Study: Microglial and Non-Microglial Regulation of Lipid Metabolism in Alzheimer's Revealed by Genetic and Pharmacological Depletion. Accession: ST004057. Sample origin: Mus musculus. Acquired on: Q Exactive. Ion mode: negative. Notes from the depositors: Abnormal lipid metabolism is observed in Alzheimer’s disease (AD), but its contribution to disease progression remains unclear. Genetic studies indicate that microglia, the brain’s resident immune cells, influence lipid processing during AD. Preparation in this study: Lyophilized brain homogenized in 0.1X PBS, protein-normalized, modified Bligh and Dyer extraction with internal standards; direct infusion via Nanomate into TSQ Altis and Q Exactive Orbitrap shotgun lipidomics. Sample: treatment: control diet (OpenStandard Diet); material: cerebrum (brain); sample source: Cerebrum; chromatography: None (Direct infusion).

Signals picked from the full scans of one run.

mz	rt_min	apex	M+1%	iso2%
739.508	2.37	6.2e4	-	-
735.476	2.37	6.1e4	-	-
842.588	2.37	6.0e4	-	-
821.515	2.37	5.3e4	-	-
860.589	2.37	5.3e4	-	-
760.986	2.37	5.2e4	-	-
862.605	2.37	5.1e4	67	-
615.376	2.37	5.0e4	-	-
630.376	2.37	5.0e4	-	-
725.489	2.37	4.9e4	85	-
727.507	2.37	4.4e4	-	-
846.525	2.37	4.2e4	-	-
772.985	2.37	4.0e4	-	-
879.604	2.37	3.9e4	-	-
678.463	2.37	3.9e4	-	-
684.942	2.37	3.7e4	-	-
844.605	2.37	3.4e4	-	-
854.495	2.37	3.4e4	-	-
809.551	2.37	3.3e4	-	-
561.308	2.37	3.2e4	-	-
593.950	2.37	3.0e4	-	-
761.949	2.37	3.0e4	-	-
710.372	2.37	2.6e4	-	-
836.577	2.37	2.4e4	-	-
880.509	2.37	2.2e4	-	-
904.616	2.38	7.6e4	70	-
906.632	2.38	6.3e4	-	-
891.929	2.38	5.3e4	-	-
866.502	2.38	4.8e4	-	-
593.422	2.38	4.2e4	-	-
728.903	2.38	3.9e4	-	-
959.420	2.38	3.9e4	-	-
852.573	2.38	3.4e4	-	-
681.510	2.38	3.1e4	-	-
576.456	2.38	3.1e4	-	-
742.441	2.38	3.1e4	-	-
645.911	2.38	3.0e4	-	-
723.477	2.38	2.8e4	-	-
751.545	2.38	2.8e4	-	-
892.616	2.38	2.6e4	-	-
